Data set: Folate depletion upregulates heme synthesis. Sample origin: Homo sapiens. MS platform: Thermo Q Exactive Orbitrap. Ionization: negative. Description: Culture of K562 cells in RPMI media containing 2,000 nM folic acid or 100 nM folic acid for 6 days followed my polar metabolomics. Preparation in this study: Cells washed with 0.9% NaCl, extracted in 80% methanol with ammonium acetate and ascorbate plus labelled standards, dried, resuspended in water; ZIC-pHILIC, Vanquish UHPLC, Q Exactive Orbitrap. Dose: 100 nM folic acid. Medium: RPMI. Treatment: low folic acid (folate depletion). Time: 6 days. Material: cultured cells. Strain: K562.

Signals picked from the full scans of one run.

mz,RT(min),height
210.041,10.89,3.9e5
117.019,10.89,3.7e5
179.048,10.89,3.5e5
312.463,10.89,3.1e5
179.062,10.89,3.1e5
87.009,10.89,3.0e5
383.026,10.89,3.0e5
154.014,10.89,2.9e5
74.025,10.89,2.5e5
159.030,10.89,2.5e5
317.063,10.89,2.3e5
338.073,10.89,2.3e5
230.030,10.89,2.1e5
177.040,10.89,1.5e5
323.079,10.89,1.2e5
228.014,10.89,1.2e5
113.024,10.89,1.2e5
234.062,10.89,1.1e5
256.046,10.89,1.0e5
233.030,10.89,1.0e5
264.072,10.89,9.9e4
361.495,10.89,9.6e4
287.041,10.89,9.5e4
270.025,10.89,9.0e4
280.978,10.89,8.5e4
576.948,10.89,8.5e4
369.057,10.89,8.3e4
304.031,10.89,8.1e4
292.067,10.89,7.9e4
140.035,10.89,7.9e4
247.046,10.91,3.1e5
360.057,10.91,1.2e5
406.504,10.91,8.0e4
342.522,10.91,7.4e4
708.024,10.92,4.8e5
422.038,10.92,4.4e5
349.022,10.92,4.3e5
460.054,10.92,3.9e5
261.025,10.92,3.2e5
537.054,10.92,2.6e5
625.935,10.92,2.5e5
307.031,10.92,2.2e5
119.035,10.92,2.2e5
135.024,10.92,2.1e5
517.973,10.92,1.4e5
287.053,10.92,1.3e5
421.042,10.92,1.3e5
535.036,10.92,1.3e5
433.042,10.92,1.1e5
647.917,10.92,9.9e4
641.914,10.92,9.1e4
459.057,10.92,8.9e4
467.045,10.92,8.9e4
497.056,10.92,8.1e4
528.459,10.92,7.4e4
249.025,10.92,7.3e4
235.013,10.94,2.6e5
552.064,10.94,1.3e5
534.054,10.94,1.2e5
483.022,10.94,1.1e5
426.982,10.96,2.1e5
248.041,10.96,1.2e5
814.019,10.96,1.1e5
204.051,10.96,1.1e5
249.042,10.96,1.0e5
505.949,10.96,9.8e4
348.026,10.96,8.6e4
176.056,10.96,8.1e4
452.048,10.96,7.3e4
516.972,10.98,4.4e5
184.001,10.99,7.5e5
264.473,10.99,5.1e5
134.047,10.99,5.1e5
90.971,10.99,4.1e5
545.968,10.99,3.9e5
379.032,10.99,3.3e5
543.934,10.99,2.4e5
417.022,10.99,1.8e5
118.014,10.99,1.6e5
549.938,10.99,1.5e5
792.049,10.99,1.4e5
561.946,10.99,1.4e5
355.980,10.99,9.7e4
571.106,10.99,8.9e4
378.037,10.99,8.8e4
470.058,10.99,7.5e4
135.035,11.03,4.5e5
135.024,11.03,4.2e5
282.019,11.03,3.4e5
307.048,11.03,1.7e5
134.988,11.03,1.6e5
546.502,11.03,9.2e4
515.053,11.03,8.3e4
271.999,11.03,8.0e4
129.056,11.03,7.8e4
493.071,11.05,2.4e5
319.043,11.07,3.5e5
735.982,11.07,2.2e5
438.982,11.07,1.5e5
587.030,11.07,9.9e4
244.961,11.07,9.0e4
171.041,11.07,8.9e4
751.961,11.07,8.0e4
105.757,11.07,8.0e4
456.992,11.09,7.2e5
305.062,11.09,3.5e5
328.937,11.09,9.8e4
211.001,11.10,3.2e5
247.009,11.10,3.0e5
437.018,11.10,2.5e5
91.022,11.10,2.1e5
415.036,11.10,2.1e5
309.506,11.10,1.7e5
229.035,11.10,1.6e5
186.514,11.10,1.5e5
479.108,11.10,1.4e5
135.038,11.10,1.3e5
135.071,11.10,1.3e5
344.026,11.10,1.2e5
189.052,11.10,1.0e5
130.014,11.10,1.0e5
261.072,11.10,9.2e4
590.044,11.10,9.0e4
422.056,11.10,8.4e4
231.977,11.10,7.3e4
132.030,11.14,7.4e5
350.041,11.14,5.1e5
135.035,11.14,4.6e5
203.020,11.14,3.1e5
144.030,11.14,2.4e5
279.052,11.14,2.1e5
188.020,11.14,2.1e5
704.988,11.14,1.9e5
536.068,11.14,1.8e5
320.043,11.14,1.5e5
289.115,11.14,1.5e5
100.040,11.14,1.3e5
243.025,11.14,1.2e5
276.053,11.14,1.2e5
425.999,11.14,9.5e4
104.039,11.14,8.5e4
135.013,11.14,7.5e4
362.017,11.16,4.8e5
348.038,11.16,2.4e5
361.021,11.16,1.2e5
742.070,11.17,4.2e5
228.996,11.17,2.8e5
103.051,11.17,1.9e5
361.033,11.17,1.6e5
375.029,11.17,1.6e5
310.988,11.17,1.5e5
406.024,11.17,1.1e5
273.997,11.17,9.6e4
106.039,11.17,7.5e4
140.012,11.17,7.4e4
620.022,11.17,7.3e4
112.988,11.21,6.8e5
437.037,11.21,1.7e5
353.047,11.21,1.6e5
522.054,11.21,1.3e5
112.052,11.21,1.1e5
129.092,11.21,8.7e4
326.973,11.21,7.6e4
349.054,11.23,1.0e5
221.030,11.25,4.8e5
175.036,11.25,2.5e5
177.040,11.25,2.2e5
245.030,11.25,1.9e5
113.996,11.25,1.9e5
233.030,11.25,1.5e5
289.020,11.25,1.2e5
317.062,11.25,1.2e5
500.068,11.25,1.1e5
335.062,11.25,8.2e4
431.047,11.27,1.2e5
306.046,11.28,6.9e5
341.015,11.28,3.2e5
467.045,11.28,1.4e5
141.019,11.28,1.4e5
239.003,11.28,1.1e5
589.108,11.28,1.1e5
151.038,11.28,1.0e5
130.033,11.28,9.7e4
325.065,11.28,9.1e4
533.087,11.28,7.6e4
249.025,11.32,3.9e5
327.036,11.32,3.8e5
297.025,11.32,2.2e5
455.094,11.32,2.2e5
329.015,11.32,1.9e5
513.052,11.32,1.7e5
247.046,11.32,1.6e5
251.041,11.32,1.4e5
281.051,11.32,1.3e5
489.076,11.32,1.2e5
434.094,11.32,1.1e5
241.059,11.32,1.0e5
400.993,11.32,1.0e5
186.046,11.32,9.9e4
299.041,11.32,9.6e4
